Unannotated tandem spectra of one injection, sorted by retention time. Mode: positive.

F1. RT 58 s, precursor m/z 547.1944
337.1047, 999
338.1080, 186
233.0744, 156
185.0953, 43

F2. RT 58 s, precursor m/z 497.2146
337.1053, 999
365.1353, 203
338.1098, 196
185.0785, 119
312.1185, 67
197.0716, 58
194.0555, 55
192.0669, 51
330.1233, 46
309.1301, 45
154.0622, 44
209.0782, 44
405.1156, 44
183.0975, 42
371.1086, 42
200.9752, 42
366.1433, 42
153.0545, 40
299.1465, 40

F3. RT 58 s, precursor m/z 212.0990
149.0589, 999
105.0321, 464
195.1226, 138
150.0636, 131
194.1552, 58
121.0682, 56
212.0982, 52
137.0607, 49
165.0560, 48
93.0644, 47
106.0336, 46
107.9883, 45
125.0573, 44
147.0286, 44
99.0409, 43
195.0658, 43

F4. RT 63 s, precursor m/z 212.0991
149.0587, 999
105.0327, 259
150.0610, 133
195.1207, 65
190.0828, 47
135.0406, 44
106.0391, 43
109.0276, 43
165.0493, 41

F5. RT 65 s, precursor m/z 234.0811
234.0811, 999
199.0970, 873
181.0859, 696
183.0268, 666
116.9589, 481
223.2420, 474
215.0558, 466
110.9938, 429
199.0495, 422
197.1163, 400
217.1087, 400
207.0367, 392
173.0705, 377
101.0670, 363
157.0771, 333
197.0046, 326
109.0983, 281
185.0493, 281
228.0614, 281
195.1064, 274
211.0373, 266
216.0539, 229

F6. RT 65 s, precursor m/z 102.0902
102.0910, 999
88.0234, 910
97.0263, 745
84.9589, 733
100.0345, 313
79.0146, 136

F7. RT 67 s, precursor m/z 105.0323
105.0310, 999
103.0572, 156

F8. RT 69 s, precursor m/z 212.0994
149.0593, 999
105.0324, 329
150.0627, 159
151.0365, 62
165.0535, 62
212.0964, 59
125.0564, 54
151.0603, 53
106.0340, 41
191.0627, 41

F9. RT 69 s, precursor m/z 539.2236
337.1038, 999
225.1077, 229
338.1089, 145
251.0215, 135
365.1353, 135
139.1046, 96
155.9704, 96
205.0480, 96
366.1424, 96
324.9824, 94
226.0666, 91
153.0523, 89
292.2385, 89
356.0994, 89
267.9291, 88
285.0788, 88
197.0717, 85
211.0923, 83
500.8452, 83
177.1147, 82
453.0845, 82
149.0627, 80

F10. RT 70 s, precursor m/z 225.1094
225.1102, 999
191.1442, 461
207.1054, 379
127.1153, 369
147.0744, 323
179.0677, 318
121.1054, 302
209.1486, 297
208.1308, 292
109.0967, 282
123.0756, 282
127.0705, 271
167.1055, 266
206.9881, 266
196.0989, 251
99.0468, 241
158.9988, 230
191.1011, 225
151.1107, 210
169.0150, 205
207.1312, 205
179.1402, 200

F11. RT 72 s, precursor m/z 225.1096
225.1098, 999
167.0678, 363
149.0553, 310
167.0847, 234
209.1509, 218
178.0907, 212
133.0710, 197
181.0421, 191
88.9307, 188
193.0653, 188
105.0300, 184
151.0324, 181
159.9688, 181
203.9818, 178
184.9816, 175
185.0871, 172
151.0715, 169
191.1779, 169
169.9957, 166
182.1779, 160
197.0798, 160
111.9529, 157

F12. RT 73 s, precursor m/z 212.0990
149.0592, 999
105.0320, 285
150.0610, 99
106.0356, 58
87.0271, 51
146.1550, 47
146.9973, 43
151.0668, 43
80.8702, 43
157.1020, 40

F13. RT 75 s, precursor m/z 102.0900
102.0902, 999
79.0129, 391
88.0228, 368
91.0258, 345
83.0822, 333
85.0653, 298

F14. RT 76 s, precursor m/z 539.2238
337.1039, 999
338.1095, 309
225.1090, 301
226.1118, 119
365.1446, 116
337.1687, 106
352.9740, 95
365.1352, 85
185.0439, 75
296.0841, 75
236.0126, 72
275.2570, 72
331.1895, 72
379.1396, 72
149.0660, 70
368.1048, 70
338.1899, 68
356.0768, 68
233.0809, 66
319.1710, 66
185.0747, 65
361.1019, 65

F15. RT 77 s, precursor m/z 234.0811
234.0792, 999
97.0626, 521
211.0515, 521
185.0357, 460
81.0311, 424
190.1679, 406
95.0830, 400
119.1055, 351
105.0300, 339
223.9612, 333
87.0419, 303
218.1157, 278
207.0252, 260
194.0831, 254
199.0914, 248
205.0365, 248
141.0526, 242
199.0578, 236
217.1099, 236
206.0653, 200
168.9684, 188
170.9119, 182

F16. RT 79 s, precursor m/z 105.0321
105.0316, 999
80.1603, 330
83.1963, 320
103.0531, 200
84.7977, 150

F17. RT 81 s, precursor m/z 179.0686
143.1066, 999
179.0665, 381
127.0503, 230
161.0886, 213
119.0492, 199
92.0566, 169
150.9642, 162
106.0430, 159
125.1003, 155
144.1098, 155

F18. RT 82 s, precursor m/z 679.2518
365.1364, 999
337.1051, 565
366.1406, 306
338.1079, 213
367.1441, 63
365.1864, 53
337.1508, 41

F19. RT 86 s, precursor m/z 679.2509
365.1369, 999
337.1040, 544
366.1404, 228
338.1067, 99
365.1936, 55
339.1104, 47

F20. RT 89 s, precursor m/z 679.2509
365.1357, 999
337.1046, 558
366.1396, 188
338.1068, 118
367.1445, 41

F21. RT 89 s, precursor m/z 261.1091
227.1625, 999
143.1078, 668
180.0866, 605
171.0835, 598
149.1025, 514
233.0689, 514
215.0598, 471
134.9835, 464
189.1290, 464
159.0965, 457
162.0791, 457
225.2185, 436
162.0084, 422
199.0667, 422
225.1514, 422
126.0998, 401
151.1083, 401
245.0605, 401
101.0591, 394
118.0838, 366
132.0981, 366
100.9691, 359

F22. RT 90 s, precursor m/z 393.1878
233.0779, 999
234.0843, 287
195.1181, 217
175.9932, 163
213.0732, 160
125.0923, 156
261.1115, 156
149.0529, 142
359.1696, 142
173.1593, 140
258.1319, 136
150.0228, 133
189.0346, 133
377.3213, 133
318.9755, 129
375.3172, 129
183.0957, 124
186.8763, 124
133.0870, 122
231.0580, 122
125.0572, 115
169.0562, 113

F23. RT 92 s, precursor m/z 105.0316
105.0318, 999
105.0137, 221
104.0645, 201
104.1051, 190
105.0768, 101

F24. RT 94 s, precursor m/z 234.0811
234.0818, 999
221.0762, 403
132.8808, 380
181.0874, 369
215.1316, 369
119.0860, 352
95.0462, 335
215.0908, 329
157.0870, 324
215.0150, 324
162.9914, 318
169.0460, 306
201.0428, 306
201.0710, 301
78.0352, 295
95.0618, 278
168.0730, 272
216.0276, 272
223.2213, 272
132.1006, 267
140.0769, 261
211.0604, 261

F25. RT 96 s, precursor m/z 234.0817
234.0835, 999
181.0904, 754
211.0547, 707
187.0314, 660
193.9254, 650
95.0637, 622
151.1083, 603
190.1351, 603
146.9346, 594
79.0535, 565
199.0608, 556
175.1059, 537
169.0512, 528
212.0030, 528
105.0280, 518
117.0518, 500
133.1032, 490
131.9750, 481
230.2703, 452
217.1101, 443
219.0181, 443
143.1189, 424

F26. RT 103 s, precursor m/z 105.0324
105.0319, 999
97.0449, 108

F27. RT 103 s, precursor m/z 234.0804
234.0812, 999
116.9910, 723
163.1131, 536
217.1039, 536
213.0576, 520
219.2090, 479
99.0784, 471
216.1735, 471
151.0788, 455
117.0491, 439
216.0449, 423
189.0446, 414
153.0914, 406
175.0740, 390
200.1558, 390
215.0805, 390
219.0148, 390
98.9696, 382
219.0472, 382
205.0791, 365
188.1038, 349
195.9317, 317

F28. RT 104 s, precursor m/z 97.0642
97.0630, 999
97.0039, 319

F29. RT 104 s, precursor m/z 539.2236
337.1042, 999
338.1075, 308
365.1358, 154
225.1089, 152
337.1590, 94
383.0925, 84
357.0753, 67
278.0907, 65
224.0928, 64
311.1150, 64
149.0544, 61
369.1086, 61
177.1080, 56
321.0739, 56
243.0825, 53
332.1454, 51
285.0821, 51
337.2001, 51
200.0632, 50
339.0606, 48
190.1461, 47
199.0617, 47

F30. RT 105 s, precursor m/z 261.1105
261.1100, 999
132.1052, 316
109.0610, 252
203.0292, 237
225.0336, 237
169.0900, 234
133.0963, 230
155.0136, 223
253.0728, 216
209.1502, 212
140.0746, 208
197.0465, 208
151.0766, 205
167.1055, 205
170.0529, 201
182.0922, 201
102.0908, 198
179.0657, 198
181.1198, 194
214.1473, 194
181.0423, 190
185.0521, 187

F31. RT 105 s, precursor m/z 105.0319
105.0325, 999
81.0115, 451

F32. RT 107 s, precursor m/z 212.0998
149.0589, 999
105.0313, 423
150.0611, 251
148.9559, 124
106.0356, 123
95.0928, 88
149.0849, 84
121.0989, 74
167.0696, 70
124.0745, 69
123.0404, 67
123.0801, 67
194.1192, 64
104.9139, 61
153.0906, 60
105.0565, 57
163.0396, 57
193.0426, 57
151.0629, 56
162.0310, 55
168.0782, 55
154.0523, 54

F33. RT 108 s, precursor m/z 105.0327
105.0310, 999
105.0685, 370
104.0646, 168
105.1258, 73
105.1115, 59

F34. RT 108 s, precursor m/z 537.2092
337.1044, 999
338.1071, 155
225.1134, 152
365.1346, 105
383.0964, 57
223.0902, 53
337.1795, 52
211.0894, 51
155.0699, 50
237.1103, 49
249.1196, 45
261.0626, 45
403.1656, 43
183.0242, 42
369.1173, 42
185.0831, 41
173.1490, 41
217.1012, 41
224.0953, 41
242.9989, 41
267.0577, 41
319.0539, 41

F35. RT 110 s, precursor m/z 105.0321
105.0326, 999
105.0697, 402
104.0666, 331

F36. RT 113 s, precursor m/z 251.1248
251.1248, 999
153.0916, 389
155.0705, 380
98.0620, 351
184.1041, 341
218.0571, 317
101.0590, 312
201.2204, 293
208.8598, 274
121.0989, 269
190.0473, 259
170.0891, 255
222.0615, 255
238.1551, 240
131.0836, 235
136.0781, 221
235.1492, 221
213.2551, 211
233.0963, 211
173.0077, 207
179.0870, 207
165.0892, 202

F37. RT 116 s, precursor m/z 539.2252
337.1056, 999
225.1102, 225
338.1100, 210
365.1351, 72
185.0831, 66
366.1397, 62
271.9331, 55
279.1293, 53
498.9875, 51
179.0764, 47
383.1019, 45
323.1289, 44
439.1125, 43
226.1112, 43
360.1207, 43
193.1263, 42
259.0592, 42
425.2487, 42
113.0621, 41
313.0887, 41
315.1602, 41

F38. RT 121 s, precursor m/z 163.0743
163.0758, 999
105.0324, 564
107.0462, 411
92.9129, 349
134.0588, 311
153.0275, 296
127.0726, 277
145.0825, 268
129.0906, 253
127.0367, 234
146.0491, 210
158.9711, 205
82.0704, 177
93.0701, 163
134.9810, 163
106.0326, 86
126.0997, 48

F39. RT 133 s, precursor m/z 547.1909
337.1049, 999
338.1060, 161
233.0783, 148
365.1358, 147
185.0761, 115
187.1000, 95
339.1096, 84
403.1409, 83
283.1470, 82
163.0789, 80
183.1126, 80
545.1594, 80
197.1020, 79
286.1701, 76
274.1069, 73
403.1129, 70
279.1138, 69
149.0988, 68
201.1217, 68
227.0955, 67
370.1110, 67
473.2836, 67

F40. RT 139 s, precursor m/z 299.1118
209.0831, 999
185.0775, 615
197.0790, 546
232.0714, 541
277.0756, 541
192.0791, 389
297.1301, 384
154.0547, 342
218.0658, 338
100.0742, 333
196.0905, 333
269.0656, 333
268.0709, 328
243.0514, 319
166.0586, 314
251.0898, 314
263.1511, 314
164.0462, 310
118.0794, 305
297.1780, 305
99.0428, 301
168.0369, 301

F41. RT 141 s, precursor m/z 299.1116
268.0718, 999
297.1277, 724
196.0461, 508
259.0608, 497
279.0981, 485
105.0300, 461
158.0477, 456
241.1409, 432
117.0686, 421
147.0527, 421
295.0486, 415
139.0390, 409
139.0805, 403
155.1052, 403
194.0611, 403
227.0958, 403
185.1141, 397
207.1369, 397
180.0406, 391
277.0767, 385
124.9884, 380
264.1271, 380

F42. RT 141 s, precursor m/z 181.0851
181.0834, 999
123.0793, 775
137.0959, 700
135.0782, 646
121.0978, 639
165.1199, 557
163.0749, 550
97.0643, 530
111.0420, 530
164.0794, 530
173.9687, 455
127.0391, 435
111.9488, 428
155.1098, 415
142.9667, 401
119.0839, 394
165.0879, 394
97.0235, 387
131.0312, 380
162.0487, 380
165.0586, 380
166.0664, 380

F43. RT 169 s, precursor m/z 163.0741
105.0331, 999
163.0757, 819
98.1055, 236
123.0440, 197
128.1125, 190
125.9839, 183
132.0505, 183
111.1197, 180
105.0668, 177
123.0846, 167
145.0996, 157
119.9925, 138
121.9910, 121
131.0487, 115
89.0528, 95
112.8932, 92

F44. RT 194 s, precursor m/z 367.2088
367.2112, 999
365.1377, 897
365.1971, 339
351.2172, 192
137.0957, 158
151.1146, 150
127.0740, 137
349.2006, 128
133.0842, 127
111.0756, 117
223.1144, 113
273.1455, 110
165.1287, 109
213.1304, 107
201.1021, 105
193.0738, 102
237.1421, 101
195.1034, 99
207.0994, 99
105.0321, 98
161.1012, 97
165.0933, 97

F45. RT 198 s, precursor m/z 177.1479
101.0950, 999
177.1485, 640
149.0967, 410
159.1342, 399
83.0876, 331
102.1009, 331
134.9743, 286
107.0793, 225
123.0382, 202
141.0952, 196
119.0774, 56

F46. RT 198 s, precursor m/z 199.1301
199.1314, 999
155.0668, 229
180.1360, 221
137.1097, 175
141.1094, 156
183.0511, 138
117.0708, 134
157.1170, 124
182.0815, 124
152.1364, 122
137.1283, 120
141.0905, 112
163.9904, 110
95.0502, 108
181.0878, 106
163.1108, 102
155.1003, 100
105.0342, 98
137.0934, 98
113.0981, 90
134.1649, 90
93.0664, 86

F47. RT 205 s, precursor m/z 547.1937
337.1054, 999
338.1075, 240
233.0787, 134
335.1836, 124
181.0479, 81
185.0796, 57
339.1229, 44
339.1732, 41

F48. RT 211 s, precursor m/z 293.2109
167.1440, 999
276.1920, 786
93.0680, 755
228.0885, 680
137.0957, 638
275.1998, 611
277.1792, 611
217.1572, 579
275.1665, 579
193.1610, 542
155.1077, 510
183.0995, 468
233.1660, 441
113.0959, 414
109.0693, 409
143.0855, 404
99.0429, 377
123.0779, 377
219.1318, 377
127.1139, 372
237.1476, 372
107.0859, 367

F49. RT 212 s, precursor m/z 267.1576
267.1555, 999
173.0950, 199
249.1486, 190
149.0553, 181
137.0607, 141
196.1100, 138
101.0570, 132
188.1176, 129
265.1671, 120
110.0972, 119
195.1086, 112
121.0704, 110
210.1632, 108
186.0864, 105
163.1132, 99
166.0945, 99
249.1007, 99
155.1101, 94
151.0728, 91
191.1063, 91
247.1312, 88
246.0917, 87

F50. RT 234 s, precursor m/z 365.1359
365.1367, 999
363.1784, 159
363.2126, 154
229.1917, 128
347.1892, 114
209.1167, 101
195.0986, 97
165.0842, 94
347.2222, 91
181.0503, 89
267.1603, 88
348.1952, 80
184.0728, 79
105.0342, 78
123.0814, 77
363.0994, 76
111.0743, 74
137.0794, 71
150.9960, 71
157.1021, 69
185.1349, 69
233.0781, 69

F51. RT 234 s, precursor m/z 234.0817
234.0821, 999
95.9671, 296
98.0345, 263
107.0831, 198
161.1366, 198
213.0869, 195
201.0768, 192
188.0713, 189
136.0828, 186
109.0963, 183
159.0766, 183
213.1159, 183
196.8457, 180
193.0434, 177
101.0231, 174
137.1306, 174
159.0289, 171
162.0918, 171
205.1392, 171
207.0397, 165
147.1323, 163
187.0749, 163

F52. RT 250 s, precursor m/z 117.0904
117.0900, 999
99.0766, 401

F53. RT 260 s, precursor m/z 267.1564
267.1571, 999
109.0284, 306
249.1509, 218
151.1131, 212
133.0862, 184
251.1662, 157
243.1103, 155
193.1621, 151
231.1388, 151
163.1081, 149
165.1684, 149
183.0671, 139
205.0793, 135
178.0642, 130
134.9811, 128
225.1498, 128
143.1059, 126
195.1147, 124
114.0555, 122
187.1509, 122
127.0727, 120
149.1039, 120

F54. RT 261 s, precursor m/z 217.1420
217.1411, 999
125.0970, 788
135.0757, 622
199.1364, 471
153.0907, 376
99.0368, 352
97.1051, 341
171.0973, 310
205.0592, 271
126.0984, 260
107.0866, 236
183.1000, 236
181.1571, 229
141.0926, 215
115.0704, 208
147.0935, 204
190.0965, 200
166.0765, 197
195.0475, 197
201.1413, 197
106.0346, 190
154.0941, 190

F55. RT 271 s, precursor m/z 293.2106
293.2146, 999
107.0848, 959
277.2202, 887
95.0476, 835
233.0782, 677
183.0998, 657
221.1208, 539
93.0664, 500
211.1339, 500
230.0835, 486
187.1484, 480
259.1809, 480
275.2040, 473
179.1031, 467
84.9846, 460
257.1911, 460
275.1255, 447
215.1639, 440
274.1720, 434
208.1052, 427
272.1431, 427
81.0312, 421

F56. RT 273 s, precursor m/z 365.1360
365.1367, 999
363.2027, 157
177.0894, 139
347.1862, 122
329.2010, 117
349.2031, 115
166.0894, 96
149.0602, 95
326.0617, 95
111.0839, 94
167.0634, 94
151.1302, 93
321.6973, 93
168.1374, 91
120.0794, 88
119.0863, 87
123.1087, 87
135.0804, 84
233.0766, 84
254.1616, 84
348.2209, 83
323.2823, 82

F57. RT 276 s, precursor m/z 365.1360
365.1372, 999
177.0948, 131
363.1815, 100
240.1380, 97
167.0692, 92
304.3606, 91
289.1319, 89
363.2122, 85
142.1289, 81
153.0916, 78
268.1504, 77
329.2000, 77
209.1145, 75
211.1471, 75
258.1034, 73
133.1009, 72
224.1280, 72
95.0850, 71
139.1117, 71
267.1507, 71
348.2545, 71
319.1913, 70

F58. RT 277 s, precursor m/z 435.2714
435.2715, 999
433.2556, 128
399.2391, 98
227.1282, 95
433.2183, 64
415.2381, 52
229.1476, 51
400.2457, 51
397.2296, 41
229.1132, 40
245.1413, 38
239.1254, 37
261.1088, 37
401.2111, 36
125.0957, 33
219.0973, 33
409.2147, 33
95.0830, 32
97.1009, 32
102.0666, 31
240.1224, 31
189.1071, 30

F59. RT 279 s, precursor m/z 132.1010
86.0948, 999
132.1000, 952
87.0981, 175
90.0270, 157

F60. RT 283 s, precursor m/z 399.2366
399.2370, 999
125.0958, 637
211.1310, 498
227.1268, 450
193.1219, 385
363.2155, 320
184.0732, 297
153.0904, 280
383.2373, 275
365.2254, 258
183.1362, 232
174.0972, 226
183.1011, 224
367.2701, 215
247.1358, 209
380.2513, 209
93.0683, 204
119.0969, 204
379.2427, 204
381.0309, 204
377.2377, 201
91.0561, 195

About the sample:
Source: Homo sapiens
Mass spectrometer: maXis
Preparation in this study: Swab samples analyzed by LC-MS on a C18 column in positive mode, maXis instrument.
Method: C18 column, positive mode, maXis
Material: skin swab, navel
Data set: Surferbiome London
